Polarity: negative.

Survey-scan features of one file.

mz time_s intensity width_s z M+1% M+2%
132.924 986 1.1e1 12 - - -
385.693 986 9.0e0 9 - - -
485.282 987 2.2e1 16 - - -
158.894 987 1.3e1 11 - - -
421.215 987 8.1e0 5 - - -
125.899 987 8.1e0 5 - - -
400.702 987 6.1e0 14 - - -
274.792 987 5.1e0 6 - - -
398.237 987 3.0e0 7 - - -
637.148 988 1.1e1 15 - - -
135.906 988 9.1e0 9 - - -
140.902 988 7.1e0 10 - - -
276.785 988 4.3e0 6 - - -
196.852 988 4.1e0 8 - - -
159.894 989 1.6e1 16 - - -
102.935 989 1.0e1 8 - - -
425.104 989 1.0e1 5 - - -
186.888 989 4.1e0 8 - - -
325.189 990 2.5e1 8 - - -
182.987 990 2.4e1 16 - - -
176.849 990 1.4e1 7 - - -
125.929 990 1.1e1 17 - - -
244.817 990 1.0e1 5 - - -
219.984 991 1.4e1 9 - - -
216.853 992 2.1e1 18 - - -
198.864 992 1.8e1 14 - - -
669.447 992 9.8e0 7 - - -
386.706 992 8.0e0 9 - - -
189.862 992 6.1e0 12 - - -
133.921 992 5.5e0 8 - - -
300.769 993 6.1e0 7 - - -
293.181 995 2.0e1 15 - - -
299.775 995 1.7e1 8 - - -
278.982 995 6.1e0 13 - - -
169.987 996 1.5e1 8 - - -
382.715 996 8.1e0 6 - - -
162.892 997 2.5e1 14 - - -
118.924 997 9.5e0 9 - - -
485.286 998 2.3e1 6 - - -
202.856 999 1.4e1 20 - - -
125.899 999 7.1e0 19 - - -
399.702 1000 1.7e1 24 - - -
132.921 1000 1.0e1 7 - - -
384.706 1001 2.4e1 19 - - -
144.879 1002 2.5e1 7 - - -
184.862 1003 2.3e1 10 - - -
180.839 1003 1.2e1 8 - - -
300.775 1003 1.1e1 8 - - -
228.854 1003 5.1e0 6 - - -
167.876 1004 1.3e1 14 - - -
240.824 1004 4.6e0 6 - - -
234.818 1007 1.7e1 10 - - -
144.923 1008 7.1e0 6 - - -
715.196 1009 1.0e1 6 - - -
176.843 1009 1.0e1 15 - - -
144.881 1010 2.5e1 9 - - -
383.187 1010 1.4e1 5 - - -
281.788 1010 6.1e0 7 - - -
789.193 1011 1.1e1 10 - - -
114.933 1011 9.1e0 3 - - -
136.891 1011 5.1e0 9 - - -
397.220 1012 2.4e1 8 - - -
132.925 1012 1.3e1 19 - - -
197.856 1012 1.0e1 17 - - -
146.902 1012 8.1e0 9 - - -
805.193 1012 6.1e0 4 - - -
299.781 1013 1.6e1 19 - - -
322.711 1013 5.1e0 13 - - -
243.816 1015 6.1e0 9 - - -
483.639 1016 8.1e0 7 - - -
115.003 1016 5.1e0 9 - - -
161.889 1017 1.8e1 10 - - -
146.893 1018 1.4e1 10 - - -
167.877 1019 2.2e1 6 - - -
383.186 1019 6.8e0 8 - - -
159.896 1020 2.4e1 10 - - -
926.219 1020 2.4e1 25 - - -
158.892 1020 2.1e1 5 - - -
114.938 1020 1.6e1 8 - - -
156.895 1020 1.6e1 17 - - -
123.902 1020 1.3e1 6 - - -
180.838 1020 1.2e1 12 - - -
125.902 1020 1.2e1 6 - - -
326.188 1020 9.1e0 10 - - -
284.785 1020 8.1e0 10 - - -
190.887 1020 6.0e0 8 - - -
425.102 1021 1.3e1 13 - - -
691.548 1022 1.6e1 6 - - -
1001.268 1022 9.1e0 18 - - -
102.939 1022 9.1e0 9 - - -
198.859 1023 1.6e1 15 - - -
142.884 1023 1.5e1 16 - - -
709.554 1023 7.1e0 10 - - -
186.875 1023 5.1e0 8 - - -
216.858 1024 1.3e1 8 - - -
135.900 1024 1.2e1 15 - - -
283.783 1025 1.5e1 13 - - -
144.922 1025 1.3e1 8 - - -
667.506 1025 8.1e0 7 - - -
236.819 1025 8.1e0 7 - - -
144.885 1026 1.7e1 11 - - -
102.934 1026 1.5e1 17 - - -
397.714 1026 9.1e0 7 - - -
398.232 1026 7.1e0 10 - - -
118.930 1027 1.4e1 19 - - -
381.704 1027 1.1e1 9 - - -
399.700 1028 1.3e1 10 - - -
692.526 1028 7.1e0 9 - - -
218.817 1028 5.9e0 8 - - -
168.991 1028 5.1e0 6 - - -
190.890 1028 4.1e0 6 - - -
299.775 1029 1.9e1 15 - - -
198.863 1029 1.6e1 12 - - -
637.146 1029 1.5e1 9 - - -
205.864 1029 7.1e0 9 - - -
384.713 1030 2.5e1 11 - - -
219.982 1030 1.8e1 32 - - -
381.708 1030 1.2e1 9 - - -
118.925 1030 1.0e1 9 - - -
207.872 1030 5.3e0 9 - - -
136.899 1030 4.1e0 5 - - -
134.896 1031 2.2e1 26 - - -
294.182 1033 1.3e1 9 - - -
278.991 1034 1.3e1 13 - - -
714.180 1035 1.6e1 29 - - -
180.847 1035 1.1e1 13 - - -
384.704 1036 1.9e1 8 - - -
178.841 1037 2.0e1 6 - - -
142.878 1037 1.1e1 5 - - -
118.927 1038 1.2e1 7 - - -
167.873 1038 8.9e0 13 - - -
184.864 1040 2.0e1 16 - - -
691.544 1040 9.1e0 8 - - -
265.143 1040 6.1e0 10 - - -
518.980 1040 4.1e0 13 - - -
144.886 1042 1.7e1 10 - - -
715.174 1042 1.3e1 8 - - -
295.185 1042 7.1e0 10 - - -
176.846 1043 1.4e1 11 - - -
197.854 1043 1.1e1 11 - - -
381.701 1043 6.1e0 12 - - -
436.037 1043 5.1e0 6 - - -
325.188 1045 1.9e1 5 - - -
159.895 1045 1.6e1 7 - - -
385.698 1045 7.1e0 8 - - -
142.883 1046 1.6e1 6 - - -
164.894 1046 6.1e0 14 - - -
169.988 1047 1.1e1 21 - - -
121.034 1047 5.1e0 9 - - -
161.891 1048 1.1e1 11 - - -
240.827 1049 4.1e0 12 - - -
637.146 1050 1.5e1 14 - - -
691.528 1050 1.4e1 4 - - -
160.896 1050 1.4e1 13 - - -
805.209 1050 1.1e1 8 - - -
667.508 1051 1.5e1 5 - - -
135.903 1051 1.0e1 10 - - -
156.892 1051 9.1e0 9 - - -
143.899 1051 7.1e0 5 - - -
339.202 1051 6.6e0 12 - - -
130.991 1051 3.0e0 6 - - -
383.713 1052 2.2e1 5 - - -
146.897 1052 9.2e0 9 - - -
118.927 1052 8.1e0 14 - - -
197.857 1053 7.7e0 7 - - -
178.842 1054 1.8e1 18 - - -
134.892 1054 1.4e1 21 - - -
397.232 1054 1.4e1 6 - - -
425.101 1054 1.0e1 10 - - -
125.928 1054 8.1e0 10 - - -
142.888 1055 1.6e1 11 - - -
723.567 1056 7.1e0 8 - - -
517.132 1056 6.1e0 6 - - -
144.922 1058 2.4e1 10 - - -
947.226 1058 1.2e1 12 - - -
169.987 1058 9.1e0 6 - - -
806.195 1058 7.1e0 16 - - -
302.781 1060 1.9e1 7 - - -
278.983 1061 9.1e0 9 - - -
197.001 1061 4.1e0 8 - - -
129.975 1062 1.7e1 9 - - -
626.872 1062 1.4e1 8 - - -
537.891 1062 1.2e1 8 - - -
763.559 1062 8.1e0 10 - - -
724.868 1063 1.7e1 9 - - -
114.936 1064 2.6e1 12 - - -
180.972 1064 2.5e1 6 - - -
468.899 1064 2.5e1 4 - - -
142.885 1064 1.8e1 6 - - -
860.845 1064 1.4e1 8 - - -
1001.263 1064 1.2e1 8 - - -
757.815 1064 8.5e0 4 - - -
291.817 1065 1.5e1 7 - - -
695.537 1067 1.9e1 9 - - -
132.869 1070 1.9e1 6 - - -
190.884 1071 2.2e1 7 - - -
657.632 1071 2.1e1 10 - - -
505.721 1072 1.8e1 9 - - -
742.542 1074 2.2e1 4 - - -
593.649 1074 1.5e1 8 - - -
